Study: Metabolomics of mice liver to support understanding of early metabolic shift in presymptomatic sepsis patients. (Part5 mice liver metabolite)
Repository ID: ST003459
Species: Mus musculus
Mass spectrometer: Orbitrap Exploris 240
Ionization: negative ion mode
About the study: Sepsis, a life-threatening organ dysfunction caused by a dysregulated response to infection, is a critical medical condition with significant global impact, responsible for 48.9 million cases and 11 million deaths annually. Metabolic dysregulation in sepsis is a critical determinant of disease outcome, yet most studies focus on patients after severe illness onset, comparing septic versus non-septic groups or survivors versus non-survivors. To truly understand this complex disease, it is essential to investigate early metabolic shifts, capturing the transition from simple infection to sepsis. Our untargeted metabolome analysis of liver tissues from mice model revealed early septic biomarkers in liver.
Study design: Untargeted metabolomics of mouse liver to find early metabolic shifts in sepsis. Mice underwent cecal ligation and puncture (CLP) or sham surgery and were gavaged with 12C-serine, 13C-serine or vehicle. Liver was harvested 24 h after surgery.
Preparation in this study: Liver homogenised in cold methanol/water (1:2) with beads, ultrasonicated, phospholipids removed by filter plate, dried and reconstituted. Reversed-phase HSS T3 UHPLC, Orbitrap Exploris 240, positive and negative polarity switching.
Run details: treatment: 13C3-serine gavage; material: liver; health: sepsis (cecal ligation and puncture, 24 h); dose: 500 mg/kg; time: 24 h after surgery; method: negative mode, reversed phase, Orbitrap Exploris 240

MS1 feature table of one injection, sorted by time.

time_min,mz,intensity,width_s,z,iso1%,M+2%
10.32,183.856,3.4e5,3,-,-,-
10.32,201.867,2.9e5,4,-,-,-
10.32,350.858,2.6e5,2,-,-,-
10.32,527.807,2.2e5,3,-,-,-
10.32,500.784,2.0e5,3,-,-,-
10.32,561.865,1.9e5,3,-,-,-
10.32,229.862,1.5e5,4,-,-,-
10.32,223.901,1.5e5,12,-,-,-
10.32,219.951,1.4e5,26,-,-,-
10.32,498.785,1.4e5,3,-,-,-
10.32,262.858,1.2e5,3,-,-,-
10.32,406.862,1.0e5,4,-,-,-
10.32,597.790,9.8e4,6,-,-,-
10.32,678.794,9.7e4,5,-,-,-
10.32,175.962,7.9e4,6,-,-,-
10.32,142.929,6.8e4,3,-,-,-
10.32,225.799,6.3e4,6,-,-,-
10.32,321.872,6.0e4,4,-,-,-
10.32,390.872,5.4e4,39,-,-,-
10.32,482.811,5.2e4,26,-,-,-
10.33,278.890,5.3e4,84,-,-,-
10.38,462.878,7.6e4,57,-,-,-
10.40,564.331,9.8e4,5,-,-,-
10.45,425.258,2.7e5,5,1,24,-
10.47,339.807,5.1e4,104,-,-,-
10.50,219.951,1.2e5,18,-,-,-
10.51,604.792,5.9e4,170,-,-,-
10.52,223.901,1.1e5,8,-,-,-
10.53,200.859,1.7e5,3,-,-,-
10.53,365.884,5.1e4,24,-,-,-
10.55,349.867,5.7e4,12,-,-,-
10.59,469.284,2.0e5,4,1,19,-
10.60,102.934,8.0e4,18,-,-,-
10.62,529.803,3.5e5,3,-,-,-
10.62,123.902,2.3e5,112,-,-,-
10.62,212.911,2.1e5,3,-,-,-
10.62,134.895,1.6e5,3,-,-,-
10.62,145.924,1.6e5,3,-,-,-
10.62,241.914,1.5e5,3,-,-,-
10.62,183.856,1.5e5,3,-,-,-
10.62,338.874,1.2e5,3,-,-,-
10.62,201.867,1.1e5,4,-,-,-
10.62,561.865,5.3e4,16,-,-,-
10.64,426.103,6.9e4,7,-,-,-
10.65,223.901,1.1e5,20,-,-,-
10.69,219.951,1.2e5,7,-,-,-
10.72,513.311,1.0e5,5,-,-,-
10.72,672.779,5.1e4,9,-,-,-
10.73,619.767,5.9e4,82,-,-,-
10.74,102.934,7.6e4,9,-,-,-
10.80,321.211,8.5e4,5,-,-,-
10.82,91.912,1.5e5,123,-,-,-
10.82,557.337,6.2e4,6,-,-,-
10.82,191.931,5.4e4,5,-,-,-
10.89,738.767,5.3e4,28,-,-,-
10.90,200.859,3.2e5,3,-,-,-
10.90,98.939,2.2e5,4,-,-,-
10.90,134.895,1.6e5,4,-,-,-
10.90,83.931,7.2e4,5,-,-,-
10.90,411.881,6.1e4,20,-,-,-
10.90,235.827,5.6e4,7,-,-,-
10.90,86.947,5.0e4,7,-,-,-
10.94,598.854,5.1e4,62,-,-,-
10.98,515.823,3.8e5,3,-,-,-
10.98,116.928,3.2e5,3,-,-,-
10.98,98.939,2.9e5,3,-,-,-
10.98,99.926,2.9e5,3,-,-,-
10.98,212.911,2.8e5,3,-,-,-
10.98,338.874,2.3e5,3,-,-,-
10.98,527.807,2.3e5,3,-,-,-
10.98,183.856,2.0e5,3,-,-,-
10.98,134.895,1.6e5,3,-,-,-
10.98,241.914,1.6e5,3,-,-,-
10.98,102.932,1.4e5,9,-,-,-
10.98,219.951,1.4e5,22,-,-,-
10.98,223.901,1.4e5,8,-,-,-
10.98,83.931,1.2e5,3,-,-,-
10.98,498.785,1.2e5,3,-,-,-
10.98,147.947,9.9e4,3,-,-,-
10.98,132.923,9.9e4,5,-,-,-
10.98,127.942,9.3e4,5,-,-,-
10.98,262.858,6.3e4,3,-,-,-
10.98,136.892,6.3e4,8,-,-,-
10.98,550.799,5.8e4,18,-,-,-
10.98,321.872,5.7e4,8,-,-,-
10.98,212.921,5.3e4,36,-,-,-
11.01,530.868,7.1e4,18,-,-,-
11.02,384.874,5.3e4,24,-,-,-
11.03,223.901,1.2e5,11,-,-,-
11.07,566.346,9.5e4,5,-,-,-
11.12,200.859,3.8e5,4,-,-,-
11.12,212.911,2.1e5,3,-,-,-
11.12,134.895,1.6e5,3,-,-,-
11.12,183.856,1.3e5,4,-,-,-
11.12,235.827,8.1e4,4,-,-,-
11.23,219.951,1.0e5,11,-,-,-
11.23,102.934,8.9e4,31,-,-,-
11.24,200.859,3.5e5,3,-,-,-
11.24,133.907,1.8e5,119,-,-,-
11.24,223.902,1.4e5,13,-,-,-
11.24,121.904,8.4e4,7,-,-,-
11.24,199.851,5.1e4,5,-,-,-
11.24,201.867,5.0e4,9,-,-,-
11.29,458.862,5.4e4,157,-,-,-
11.40,219.951,1.1e5,11,-,-,-
11.41,223.901,1.2e5,10,-,-,-
11.47,212.911,2.5e5,3,-,-,-
11.47,183.856,1.5e5,3,-,-,-
11.47,201.867,1.2e5,5,-,-,-
11.47,235.827,1.0e5,5,-,-,-
11.47,561.865,5.7e4,12,-,-,-
11.49,102.934,8.5e4,25,-,-,-
11.53,200.859,1.2e5,3,-,-,-
11.57,657.750,5.1e4,51,-,-,-
11.60,223.901,1.5e5,31,-,-,-
11.61,339.807,5.4e4,64,-,-,-
11.64,478.294,5.4e4,4,-,-,-
11.69,219.951,1.2e5,18,-,-,-
11.69,102.934,9.1e4,17,-,-,-
11.70,362.941,5.3e4,127,-,-,-
11.70,576.863,5.0e4,19,-,-,-
11.74,402.867,5.2e4,40,-,-,-
11.75,219.951,1.2e5,6,-,-,-
11.75,680.058,1.2e5,5,1,60,41
11.75,121.923,5.1e4,57,-,-,-
11.76,670.029,7.7e4,5,1,49,85
11.79,200.859,3.0e5,3,-,-,-
11.79,183.856,1.1e5,5,-,-,-
11.79,312.836,5.3e4,9,-,-,-
11.85,115.921,4.0e5,4,-,-,-
11.85,212.911,3.4e5,3,-,-,-
11.85,183.856,2.9e5,3,-,-,-
11.85,99.926,2.8e5,4,-,-,-
11.85,116.928,2.6e5,5,-,-,-
11.85,98.939,2.5e5,5,-,-,-
11.85,134.895,2.4e5,3,-,-,-
11.85,145.924,2.3e5,4,-,-,-
11.85,199.851,2.3e5,4,-,-,-
11.85,163.897,1.7e5,4,-,-,-
11.85,338.874,1.7e5,3,-,-,-
11.85,241.914,1.5e5,3,-,-,-
11.85,235.827,1.4e5,5,-,-,-
11.85,225.799,1.4e5,3,-,-,-
11.85,201.867,1.2e5,3,-,-,-
11.85,350.858,9.5e4,3,-,-,-
11.85,259.872,8.9e4,13,-,-,-
11.85,142.929,7.9e4,4,-,-,-
11.85,104.929,5.0e4,11,-,-,-
11.86,102.932,9.2e4,8,-,-,-
11.88,754.739,5.1e4,7,-,-,-
11.92,205.014,5.7e4,75,-,-,-
11.94,295.882,6.1e4,172,-,-,-
11.96,349.867,5.3e4,35,-,-,-
11.97,263.866,5.6e4,10,-,-,-
11.98,338.874,3.7e5,3,-,-,-
11.98,515.823,3.0e5,5,1,18,-
11.98,561.865,1.9e5,5,-,-,-
11.98,350.858,1.5e5,7,-,-,-
11.98,527.807,1.4e5,6,-,-,-
11.98,219.951,1.3e5,10,-,-,-
11.98,262.858,1.0e5,6,-,-,-
11.98,406.862,9.7e4,7,-,-,-
11.98,280.869,8.0e4,9,-,-,-
11.98,678.796,6.4e4,13,-,-,-
11.98,550.799,6.0e4,16,-,-,-
12.01,259.872,8.1e4,11,-,-,-
12.02,99.926,3.4e5,3,-,-,-
12.02,98.939,3.2e5,3,-,-,-
12.02,212.911,2.8e5,5,-,-,-
12.02,660.710,2.7e5,5,-,-,-
12.02,183.856,2.7e5,3,-,-,-
12.02,102.933,1.7e5,6,-,-,-
12.02,500.785,1.4e5,7,-,-,-
12.02,201.867,1.2e5,5,-,-,-
12.02,132.923,1.0e5,7,-,-,-
12.02,583.811,6.6e4,7,-,-,-
12.02,114.949,5.9e4,22,-,-,-
12.02,197.924,5.5e4,7,-,-,-
12.02,482.811,5.4e4,18,-,-,-
12.05,223.902,1.7e5,22,-,-,-
12.05,219.951,1.5e5,8,-,-,-
12.05,356.129,6.3e4,5,-,-,-
12.09,212.921,5.6e4,32,-,-,-
12.10,98.939,3.6e5,3,-,-,-
12.10,116.928,3.4e5,3,-,-,-
12.10,99.926,3.3e5,3,-,-,-
12.10,145.924,2.4e5,3,-,-,-
12.10,134.895,2.0e5,3,-,-,-
12.10,212.911,1.9e5,3,-,-,-
12.10,183.856,1.6e5,3,-,-,-
12.10,83.931,1.2e5,3,-,-,-
12.10,412.192,9.7e4,5,-,-,-
12.10,147.947,9.3e4,11,-,-,-
12.10,142.929,8.7e4,3,-,-,-
12.10,174.926,7.9e4,14,-,-,-
12.10,312.837,7.1e4,2,-,-,-
12.10,86.947,6.1e4,3,-,-,-
12.15,318.798,5.5e4,9,-,-,-
12.16,474.781,5.3e4,133,-,-,-
12.18,346.864,5.1e4,59,-,-,-
